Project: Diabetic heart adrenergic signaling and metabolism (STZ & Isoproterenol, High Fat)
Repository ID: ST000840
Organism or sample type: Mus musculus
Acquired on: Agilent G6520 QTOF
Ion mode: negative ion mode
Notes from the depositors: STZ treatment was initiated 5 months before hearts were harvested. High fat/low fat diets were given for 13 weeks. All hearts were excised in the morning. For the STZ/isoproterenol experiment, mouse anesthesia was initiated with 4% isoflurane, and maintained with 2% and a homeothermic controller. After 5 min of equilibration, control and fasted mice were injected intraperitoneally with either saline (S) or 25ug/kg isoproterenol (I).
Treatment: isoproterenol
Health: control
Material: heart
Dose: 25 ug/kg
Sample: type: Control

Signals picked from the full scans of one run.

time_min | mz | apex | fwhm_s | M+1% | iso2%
3.03 | 464.293 | 2.2e4 | 17 | - | -
3.06 | 480.289 | 1.6e5 | 15 | 25 | 5
3.06 | 452.258 | 8.1e4 | 14 | 24 | 5
3.06 | 293.164 | 1.5e4 | 9 | 17 | -
3.06 | 283.249 | 9.4e3 | 28 | 21 | -
3.06 | 538.243 | 7.7e3 | 15 | - | -
3.10 | 279.147 | 5.0e3 | 9 | 21 | -
3.10 | 353.188 | 4.6e3 | 9 | - | -
3.10 | 510.215 | 4.4e3 | 14 | 26 | 36
3.11 | 309.158 | 5.3e3 | 9 | 15 | -
3.18 | 339.183 | 3.4e4 | 10 | 24 | 7
3.18 | 265.133 | 3.2e4 | 8 | 15 | 6
3.20 | 465.285 | 2.8e4 | 9 | 36 | -
3.23 | 865.473 | 2.1e4 | 13 | 56 | -
3.23 | 134.038 | 1.2e4 | 30 | - | -
3.23 | 239.054 | 6.2e3 | 7 | 19 | -
3.25 | 325.168 | 1.1e5 | 10 | 19 | 7
3.26 | 207.126 | 1.0e4 | 12 | 15 | -
3.33 | 311.153 | 1.1e5 | 10 | 19 | 6
3.33 | 309.130 | 1.2e4 | 10 | 18 | -
3.33 | 183.000 | 4.8e3 | 14 | - | -
3.35 | 841.475 | 6.3e3 | 14 | 58 | -
3.36 | 862.523 | 4.7e3 | 35 | 52 | -
3.38 | 838.510 | 6.2e3 | 67 | - | -
3.40 | 390.249 | 1.1e4 | 11 | 30 | 10
3.41 | 297.137 | 3.3e4 | 11 | 18 | 8
3.43 | 388.233 | 7.4e3 | 12 | 26 | -
3.46 | 979.981 | 1.2e5 | 91 | 22 | -
3.46 | 817.470 | 2.8e4 | 14 | 54 | -
3.48 | 407.276 | 2.2e4 | 11 | 29 | -
3.48 | 405.137 | 6.7e3 | 62 | - | -
3.50 | 386.218 | 1.1e4 | 13 | 22 | -
3.50 | 409.290 | 5.6e3 | 11 | 36 | -
3.53 | 362.219 | 5.0e3 | 13 | - | -
3.55 | 867.497 | 1.0e4 | 59 | - | -
3.59 | 888.541 | 4.7e4 | 26 | 57 | 46
3.61 | 860.510 | 4.5e3 | 27 | 55 | -
3.63 | 355.247 | 7.9e4 | 13 | 28 | -
3.63 | 157.026 | 6.0e3 | 30 | - | -
3.66 | 357.261 | 4.2e4 | 14 | 26 | -
3.68 | 864.500 | 4.5e4 | 42 | 54 | 46
3.68 | 814.504 | 7.1e3 | 53 | 60 | -
3.69 | 604.436 | 7.6e3 | 17 | 40 | 16
3.69 | 793.485 | 4.2e3 | 12 | - | -
3.71 | 359.276 | 7.2e3 | 16 | 33 | -
3.71 | 131.081 | 7.0e3 | 39 | - | -
3.73 | 284.232 | 2.3e4 | 10 | - | -
3.73 | 1156.752 | 1.8e4 | 14 | 79 | 67
3.73 | 285.241 | 6.3e3 | 13 | - | -
3.74 | 327.217 | 4.6e6 | 16 | 24 | -
3.74 | 363.192 | 3.2e4 | 17 | 27 | -
3.74 | 191.168 | 5.0e3 | 16 | - | -
3.76 | 331.247 | 4.2e5 | 15 | 22 | -
3.76 | 507.274 | 4.8e4 | 14 | 32 | -
3.76 | 365.197 | 1.7e4 | 17 | 26 | -
3.78 | 329.232 | 1.8e6 | 16 | 24 | -
3.78 | 333.261 | 4.1e4 | 15 | 20 | -
3.78 | 509.288 | 1.5e4 | 15 | 31 | -
3.78 | 385.175 | 6.8e3 | 15 | - | -
3.79 | 325.200 | 8.8e3 | 16 | 37 | -
3.81 | 130.078 | 9.1e4 | 38 | - | -
3.81 | 367.210 | 4.6e3 | 21 | 29 | -
3.83 | 317.231 | 6.3e3 | 14 | 33 | -
3.86 | 335.278 | 1.4e4 | 14 | 26 | -
3.88 | 303.218 | 1.6e6 | 14 | 22 | -
3.88 | 315.216 | 1.4e4 | 15 | 26 | -
3.88 | 259.228 | 4.4e3 | 15 | 26 | -
3.89 | 305.233 | 6.4e5 | 15 | 20 | -
3.89 | 307.248 | 2.2e5 | 14 | 21 | -
3.89 | 769.475 | 2.2e4 | 22 | 51 | -
3.89 | 1132.752 | 6.4e3 | 17 | 75 | -
3.89 | 310.135 | 5.5e3 | 35 | - | -
3.91 | 483.275 | 1.4e4 | 14 | 32 | -
3.94 | 309.265 | 7.2e5 | 15 | 22 | -
3.94 | 301.202 | 2.6e5 | 15 | 22 | -
3.94 | 295.249 | 3.9e4 | 16 | 25 | -
3.94 | 293.233 | 9.8e3 | 16 | 24 | -
3.94 | 339.190 | 7.6e3 | 16 | 19 | -
3.98 | 323.279 | 1.1e4 | 16 | 25 | -
4.01 | 819.487 | 1.8e4 | 20 | 53 | -
4.01 | 377.217 | 6.1e3 | 17 | 30 | -
4.01 | 793.510 | 4.7e3 | 31 | - | -
4.03 | 281.234 | 5.0e6 | 17 | 20 | -
4.03 | 1110.767 | 2.1e4 | 15 | 61 | -
4.03 | 618.452 | 5.8e3 | 22 | 46 | -
4.04 | 461.291 | 1.7e4 | 15 | 30 | -
4.04 | 784.461 | 4.2e3 | 29 | - | -
4.06 | 1108.755 | 2.6e4 | 14 | 68 | -
4.06 | 817.479 | 7.1e3 | 17 | - | -
4.06 | 583.445 | 6.3e3 | 12 | 37 | -
4.08 | 279.219 | 9.1e6 | 16 | 22 | -
4.08 | 283.249 | 9.7e5 | 17 | 20 | 2
4.08 | 215.020 | 6.3e4 | 71 | - | -
4.08 | 89.018 | 7.5e3 | 38 | - | -
4.08 | 1066.804 | 5.1e3 | 14 | 72 | 79
4.09 | 766.509 | 1.2e5 | 29 | 48 | 14
4.09 | 337.295 | 8.7e4 | 18 | 24 | -
4.09 | 774.514 | 5.5e4 | 27 | 51 | 16
4.09 | 459.276 | 3.2e4 | 14 | 29 | -
4.09 | 179.045 | 3.0e4 | 30 | 7 | -
4.09 | 375.205 | 7.0e3 | 15 | 29 | -
4.09 | 581.431 | 6.4e3 | 11 | 46 | -
4.11 | 297.262 | 2.4e4 | 12 | 23 | -
4.11 | 792.520 | 8.6e3 | 30 | - | -
4.11 | 361.218 | 5.3e3 | 18 | 27 | -
4.11 | 822.543 | 4.6e3 | 80 | - | -
4.11 | 750.514 | 4.6e3 | 29 | 46 | 21
4.13 | 269.234 | 7.6e4 | 14 | 19 | -
4.13 | 267.219 | 6.9e4 | 13 | 19 | -
4.14 | 277.203 | 6.8e5 | 12 | 18 | -
4.14 | 1084.755 | 1.2e4 | 14 | 66 | -
4.14 | 1060.755 | 5.1e3 | 12 | 63 | -
4.14 | 588.444 | 4.4e3 | 22 | 37 | -
4.16 | 275.187 | 1.6e4 | 12 | 26 | -
4.16 | 351.204 | 7.1e3 | 13 | 29 | -
4.18 | 255.219 | 4.0e6 | 11 | 19 | 2
4.18 | 311.278 | 4.3e4 | 26 | 22 | 4
4.18 | 435.276 | 5.9e3 | 12 | 33 | -
4.19 | 265.203 | 1.1e4 | 11 | 25 | -
4.19 | 1176.194 | 1.1e4 | 10 | 36 | -
4.21 | 253.204 | 9.3e5 | 11 | 18 | -
4.21 | 172.980 | 1.2e4 | 7 | - | -
4.21 | 216.023 | 5.2e3 | 69 | - | -
4.22 | 321.028 | 1.1e4 | 9 | 22 | 10
4.22 | 181.060 | 6.9e3 | 73 | 10 | -
4.22 | 296.215 | 5.4e3 | 13 | - | -
4.24 | 343.211 | 1.9e4 | 18 | 25 | -
4.24 | 816.500 | 6.6e3 | 40 | - | -
4.26 | 251.188 | 1.4e5 | 10 | 18 | -
4.26 | 241.204 | 7.6e4 | 11 | 16 | 2
4.26 | 293.197 | 8.1e3 | 23 | 26 | -
4.26 | 351.310 | 7.7e3 | 18 | 28 | 8
4.26 | 345.226 | 5.6e3 | 21 | 24 | -
4.26 | 271.101 | 4.8e3 | 10 | 21 | -
4.27 | 295.214 | 2.4e4 | 11 | - | -
4.27 | 249.172 | 2.1e4 | 14 | 19 | -
4.27 | 239.188 | 1.0e4 | 12 | 16 | -
4.29 | 271.213 | 4.7e3 | 13 | 29 | -
4.31 | 296.120 | 1.8e4 | 31 | - | -
4.31 | 113.016 | 9.4e3 | 65 | - | -
4.31 | 555.249 | 8.0e3 | 15 | 38 | -
4.31 | 247.157 | 4.8e3 | 12 | - | -
4.34 | 117.066 | 2.9e4 | 38 | - | -
4.34 | 217.018 | 2.2e4 | 71 | - | -
4.34 | 325.294 | 8.3e3 | 22 | 26 | -
4.36 | 227.189 | 2.4e5 | 12 | 15 | 2
4.37 | 59.009 | 5.7e3 | 109 | - | -
4.37 | 511.281 | 5.1e3 | 18 | 28 | -
4.39 | 319.212 | 1.3e4 | 14 | 21 | -
4.39 | 269.200 | 1.2e4 | 11 | - | -
4.39 | 405.137 | 9.7e3 | 76 | - | -
4.41 | 225.173 | 8.2e4 | 14 | 17 | -
4.42 | 188.975 | 9.7e3 | 8 | - | -
4.42 | 237.173 | 8.8e3 | 14 | - | -
4.42 | 366.092 | 7.1e3 | 58 | - | -
4.44 | 116.064 | 4.9e5 | 39 | - | -
4.44 | 509.266 | 1.4e4 | 18 | - | -
4.46 | 367.088 | 2.9e4 | 56 | 16 | -
4.47 | 310.110 | 2.2e4 | 16 | - | -
4.49 | 223.157 | 4.4e4 | 15 | 16 | -
4.49 | 267.184 | 1.6e4 | 12 | 21 | -
4.49 | 317.196 | 4.6e3 | 16 | 25 | -
4.51 | 771.487 | 9.0e3 | 25 | 45 | 15
4.51 | 213.173 | 8.4e3 | 17 | 19 | -
4.54 | 507.251 | 1.4e4 | 20 | 30 | -
4.56 | 130.054 | 5.6e4 | 77 | - | -
4.56 | 365.324 | 2.9e4 | 24 | 29 | -
4.57 | 769.478 | 4.8e3 | 28 | - | -
4.62 | 340.313 | 4.3e3 | 26 | 17 | -
4.64 | 221.142 | 4.3e3 | 17 | - | -
4.66 | 483.252 | 1.6e4 | 20 | 28 | -
4.66 | 243.183 | 1.1e4 | 15 | 17 | -
4.69 | 339.310 | 1.6e4 | 29 | - | -
4.71 | 199.158 | 3.4e4 | 15 | 14 | -
4.71 | 241.168 | 2.6e4 | 17 | 17 | -
4.72 | 297.228 | 6.9e3 | 22 | - | -
4.79 | 152.034 | 5.8e3 | 104 | - | -
4.81 | 135.022 | 7.3e4 | 26 | 8 | -
4.81 | 197.142 | 1.6e4 | 16 | 16 | -
4.81 | 188.009 | 9.9e3 | 87 | - | -
4.82 | 164.061 | 3.4e4 | 27 | 11 | -
4.82 | 239.152 | 3.1e4 | 16 | 18 | -
4.86 | 203.070 | 1.2e4 | 23 | 16 | -
4.95 | 112.043 | 9.6e3 | 69 | - | -
4.97 | 364.213 | 5.5e3 | 61 | - | -
4.99 | 293.161 | 1.6e4 | 18 | 19 | -
4.99 | 228.068 | 4.6e3 | 37 | - | -
5.02 | 125.009 | 1.2e4 | 40 | 10 | -
5.05 | 283.098 | 3.9e4 | 70 | - | -
5.09 | 299.072 | 6.0e3 | 69 | - | -
5.10 | 215.152 | 1.7e4 | 19 | 14 | -
5.14 | 978.941 | 5.0e3 | 10 | - | -
5.15 | 148.033 | 7.7e3 | 36 | - | -
5.17 | 284.101 | 4.8e3 | 68 | - | -
5.19 | 88.034 | 5.5e4 | 76 | - | -
5.22 | 213.137 | 1.9e4 | 19 | 13 | -
5.27 | 935.589 | 5.3e4 | 54 | - | -
5.27 | 171.128 | 1.4e4 | 19 | 12 | -
5.29 | 472.158 | 6.5e3 | 55 | - | -
5.34 | 840.505 | 4.9e4 | 89 | 53 | -
5.35 | 936.592 | 3.0e4 | 54 | 33 | -
5.39 | 842.512 | 2.3e4 | 131 | - | -
5.45 | 843.515 | 1.0e4 | 139 | - | -
5.50 | 420.106 | 8.4e3 | 34 | - | -
5.55 | 267.060 | 2.3e5 | 40 | 13 | 2
5.55 | 1072.597 | 7.6e3 | 35 | 66 | 27
5.57 | 291.152 | 1.7e4 | 36 | - | -
5.57 | 303.035 | 1.1e4 | 41 | 17 | -
5.57 | 114.048 | 8.6e3 | 46 | - | -
5.65 | 305.034 | 4.5e3 | 37 | - | -
5.68 | 864.543 | 8.8e4 | 59 | 53 | 45
5.68 | 157.113 | 3.9e4 | 19 | 11 | -
5.68 | 836.512 | 5.2e3 | 60 | - | -
5.70 | 428.159 | 1.3e4 | 35 | 24 | -
5.72 | 890.558 | 6.8e3 | 56 | - | -
5.75 | 325.016 | 6.9e3 | 45 | - | -
5.85 | 745.473 | 5.5e4 | 36 | 46 | 13
5.87 | 221.070 | 6.0e3 | 21 | - | -
5.88 | 187.122 | 1.1e4 | 22 | - | -
6.00 | 179.045 | 1.7e4 | 64 | - | -
6.02 | 786.478 | 4.3e4 | 44 | 52 | -
6.05 | 220.106 | 7.5e3 | 56 | - | -
6.10 | 196.063 | 6.6e3 | 60 | - | -
6.12 | 59.009 | 5.3e3 | 65 | - | -
6.15 | 146.072 | 2.5e4 | 65 | 7 | 2
6.15 | 848.551 | 1.0e4 | 52 | - | -
6.16 | 367.341 | 5.0e3 | 51 | - | -
6.20 | 849.553 | 5.3e3 | 55 | - | -
6.21 | 868.536 | 7.6e3 | 102 | - | -
6.25 | 143.098 | 6.1e3 | 20 | 12 | -
6.25 | 824.509 | 5.5e3 | 50 | - | -
6.33 | 850.547 | 7.7e3 | 76 | 48 | -
6.36 | 869.548 | 4.4e3 | 58 | - | -
6.48 | 379.071 | 5.4e3 | 123 | 15 | -
6.53 | 826.517 | 4.5e3 | 83 | - | -
6.63 | 377.068 | 1.0e4 | 123 | - | -
6.66 | 816.536 | 2.8e4 | 64 | 50 | -
6.68 | 770.483 | 8.6e3 | 61 | 73 | -
6.71 | 793.508 | 9.7e3 | 76 | - | -
6.78 | 844.530 | 6.9e3 | 104 | - | -
6.79 | 818.523 | 2.3e4 | 72 | 46 | 23
6.79 | 794.502 | 8.2e3 | 66 | - | -
6.81 | 792.505 | 2.0e4 | 80 | - | -
6.89 | 845.547 | 4.8e3 | 64 | - | -
7.01 | 643.262 | 4.4e3 | 32 | - | -
7.14 | 209.995 | 8.5e3 | 20 | 8 | 12
7.16 | 821.507 | 5.4e3 | 50 | - | -
7.18 | 180.055 | 2.0e4 | 50 | - | -
7.21 | 621.273 | 7.9e3 | 26 | 26 | -
7.21 | 881.488 | 6.4e3 | 44 | 57 | -
7.26 | 619.263 | 5.3e4 | 24 | 33 | -
7.26 | 742.509 | 1.8e4 | 84 | 48 | 17
7.34 | 599.294 | 2.3e4 | 21 | 32 | 8
7.34 | 159.092 | 6.0e3 | 16 | 12 | -
7.44 | 182.001 | 4.9e4 | 15 | 7 | 6
7.46 | 149.976 | 7.6e3 | 14 | 8 | -
7.54 | 595.264 | 1.3e4 | 22 | 31 | -
7.69 | 572.456 | 1.1e4 | 58 | - | -
7.69 | 536.481 | 7.1e3 | 54 | 44 | -
7.71 | 747.488 | 1.2e5 | 45 | - | -
7.72 | 749.493 | 1.5e4 | 45 | - | -
7.76 | 175.032 | 9.7e3 | 262 | - | -
7.77 | 748.491 | 5.4e4 | 46 | - | -
7.79 | 574.455 | 4.8e3 | 56 | 38 | 10
7.81 | 857.485 | 1.5e4 | 42 | 53 | -
7.81 | 751.515 | 4.5e3 | 69 | - | -
7.82 | 115.068 | 5.0e3 | 12 | - | -
7.84 | 883.499 | 1.9e4 | 44 | 55 | 18
7.86 | 573.460 | 4.7e3 | 52 | - | -
7.97 | 750.510 | 1.0e4 | 65 | - | -
8.01 | 131.062 | 9.3e3 | 13 | - | -
8.07 | 514.261 | 5.6e3 | 16 | - | -
8.10 | 868.531 | 7.6e3 | 41 | 57 | 49
8.14 | 182.037 | 5.2e3 | 29 | - | -
8.15 | 242.162 | 1.3e4 | 15 | 20 | -
8.17 | 894.558 | 7.0e3 | 45 | - | -
8.19 | 181.954 | 8.3e3 | 17 | - | -
8.34 | 773.501 | 1.1e4 | 56 | - | -
8.35 | 859.500 | 6.7e3 | 84 | - | -
8.35 | 286.963 | 6.0e3 | 29 | 10 | 25
8.45 | 833.488 | 5.6e3 | 72 | 50 | 18
8.59 | 1023.977 | 5.9e3 | 9 | - | -
8.67 | 374.019 | 1.8e4 | 37 | - | -
8.67 | 117.048 | 8.2e3 | 13 | - | -
8.70 | 500.032 | 2.0e4 | 36 | - | -
8.70 | 1187.592 | 7.8e3 | 24 | 61 | 24
8.75 | 249.009 | 1.5e5 | 35 | 8 | -
8.75 | 749.052 | 9.8e4 | 31 | 21 | 32
8.77 | 499.030 | 1.4e5 | 35 | - | -
8.77 | 624.041 | 4.6e4 | 33 | 19 | 28
8.77 | 501.027 | 2.8e4 | 36 | 15 | 10
8.78 | 123.999 | 3.1e6 | 37 | 4 | 5
8.78 | 874.063 | 9.4e4 | 31 | 24 | 37
8.78 | 999.074 | 1.6e4 | 29 | 39 | 47
8.78 | 1044.981 | 1.0e4 | 29 | 26 | 12
8.78 | 1061.582 | 5.2e3 | 26 | 68 | -
8.78 | 1188.093 | 5.0e3 | 25 | - | -
8.80 | 1124.086 | 1.6e4 | 26 | 67 | 54
8.80 | 79.951 | 6.8e3 | 33 | - | -
8.80 | 1186.593 | 6.8e3 | 25 | 78 | -
8.82 | 251.006 | 1.6e4 | 36 | 8 | 4
8.87 | 106.973 | 5.6e3 | 38 | - | -
8.87 | 1197.584 | 4.8e3 | 31 | 103 | -
8.88 | 1023.052 | 5.7e3 | 38 | 31 | 27
8.90 | 898.041 | 1.1e4 | 41 | - | -
8.90 | 1146.067 | 8.2e3 | 37 | 43 | 54
8.90 | 897.046 | 7.7e3 | 40 | - | -
8.95 | 1021.056 | 1.2e4 | 38 | - | -
8.95 | 958.569 | 1.0e4 | 56 | 44 | -
8.97 | 771.033 | 4.2e4 | 43 | 23 | 33
8.97 | 896.044 | 2.9e4 | 40 | - | -
8.97 | 646.022 | 1.3e4 | 44 | - | -
8.98 | 190.043 | 5.7e3 | 11 | 10 | -
8.98 | 648.020 | 4.3e3 | 43 | - | -
9.00 | 521.011 | 5.9e4 | 48 | 13 | 21
9.00 | 957.565 | 1.8e4 | 60 | - | -
9.00 | 396.000 | 9.1e3 | 49 | 13 | 15
9.02 | 918.027 | 1.1e4 | 16 | 28 | 42
9.02 | 1043.038 | 7.5e3 | 17 | 33 | -
9.03 | 118.043 | 5.9e3 | 39 | - | -
9.05 | 166.007 | 2.0e4 | 11 | - | -
9.07 | 793.015 | 2.3e4 | 14 | 21 | 30
9.07 | 1065.018 | 5.0e3 | 11 | 41 | 47
9.08 | 668.004 | 6.4e3 | 14 | 21 | 28
9.10 | 270.990 | 1.8e5 | 24 | 7 | 10
9.10 | 542.993 | 3.5e4 | 14 | 14 | 21
9.10 | 940.007 | 6.1e3 | 11 | 25 | 45
9.12 | 417.982 | 3.7e4 | 15 | 9 | -
9.12 | 814.996 | 1.2e4 | 11 | 21 | 36
9.12 | 689.986 | 4.3e3 | 11 | 19 | -
9.13 | 836.979 | 7.6e3 | 10 | 25 | 36
9.13 | 163.989 | 4.5e3 | 24 | - | -
9.15 | 564.975 | 2.6e4 | 11 | 15 | 20
9.17 | 711.965 | 1.1e4 | 9 | 22 | 28
9.17 | 196.018 | 6.4e3 | 12 | 11 | -
9.17 | 419.980 | 6.1e3 | 15 | 9 | 7
9.17 | 858.959 | 5.9e3 | 9 | 26 | 37
9.18 | 439.036 | 1.6e4 | 15 | 15 | 13
9.18 | 151.992 | 6.4e3 | 12 | - | -
9.18 | 586.028 | 6.1e3 | 12 | 20 | 17
9.20 | 475.939 | 5.5e3 | 12 | - | -
9.20 | 328.947 | 4.7e3 | 15 | - | -
9.23 | 178.008 | 1.3e4 | 12 | - | -
9.25 | 292.044 | 5.9e4 | 21 | 10 | 6
9.25 | 181.955 | 1.4e4 | 36 | 5 | 42
9.25 | 496.993 | 6.0e3 | 14 | - | -
9.27 | 350.001 | 9.4e3 | 20 | - | -
9.27 | 314.025 | 8.5e3 | 24 | - | -
9.30 | 128.029 | 1.8e4 | 27 | - | -
9.30 | 460.090 | 1.2e4 | 17 | - | -
9.32 | 145.053 | 4.2e5 | 26 | 6 | -
9.32 | 131.074 | 1.9e4 | 24 | 9 | -
9.32 | 174.078 | 1.3e4 | 23 | - | -
9.32 | 314.099 | 8.3e3 | 18 | - | -
9.32 | 109.033 | 6.6e3 | 26 | - | -
9.32 | 518.046 | 6.2e3 | 16 | - | -
9.32 | 978.620 | 4.6e3 | 23 | 65 | -
9.33 | 127.043 | 4.8e4 | 26 | - | -
9.33 | 227.052 | 1.1e4 | 25 | - | -
9.35 | 373.051 | 4.6e3 | 16 | - | -
9.37 | 313.098 | 6.3e4 | 17 | - | -
9.37 | 335.079 | 1.3e4 | 19 | - | -
9.37 | 481.144 | 7.9e3 | 15 | - | -
9.37 | 342.123 | 5.1e3 | 18 | - | -
9.38 | 539.104 | 4.8e3 | 16 | 26 | -
9.40 | 167.033 | 6.6e4 | 26 | 7 | -
9.40 | 203.009 | 3.6e4 | 21 | 6 | 33
9.40 | 371.054 | 1.1e4 | 16 | 16 | -
9.43 | 124.988 | 1.2e4 | 11 | - | -
9.43 | 357.060 | 7.0e3 | 21 | 16 | -
9.43 | 249.032 | 5.0e3 | 20 | - | -
9.43 | 393.036 | 4.8e3 | 18 | 15 | 32
9.46 | 207.029 | 9.6e3 | 20 | - | -
9.48 | 568.245 | 1.1e4 | 18 | 35 | 15
9.50 | 224.990 | 8.8e3 | 24 | - | -
9.56 | 893.577 | 7.9e3 | 210 | - | -
9.75 | 892.573 | 1.4e4 | 220 | - | -
9.75 | 188.928 | 1.0e4 | 23 | - | -
9.78 | 122.959 | 9.0e3 | 29 | - | -
9.78 | 894.563 | 7.2e3 | 78 | - | -
9.78 | 246.885 | 6.1e3 | 27 | - | -
9.80 | 141.007 | 1.3e4 | 59 | 6 | -
9.88 | 104.028 | 6.7e3 | 23 | - | -
9.95 | 176.033 | 4.9e3 | 24 | - | -
9.98 | 325.091 | 5.9e3 | 28 | - | -
10.06 | 212.008 | 5.3e3 | 28 | - | -
10.14 | 131.037 | 1.1e4 | 25 | - | -
10.19 | 154.052 | 4.6e4 | 29 | - | -
10.24 | 909.515 | 1.4e4 | 31 | 59 | 21
10.24 | 788.493 | 1.3e4 | 247 | - | -
10.24 | 94.918 | 4.9e3 | 29 | - | -
10.28 | 699.447 | 8.2e3 | 22 | 49 | -
10.33 | 134.887 | 4.6e3 | 27 | - | -
10.34 | 266.790 | 4.9e3 | 17 | - | -
10.36 | 868.530 | 1.8e4 | 32 | 55 | 48
10.36 | 268.786 | 7.2e3 | 18 | - | -
10.36 | 270.783 | 5.2e3 | 16 | - | -
10.38 | 300.025 | 8.3e3 | 11 | 17 | 9
10.38 | 92.921 | 7.0e3 | 28 | - | -
10.39 | 145.043 | 2.7e4 | 9 | 7 | -
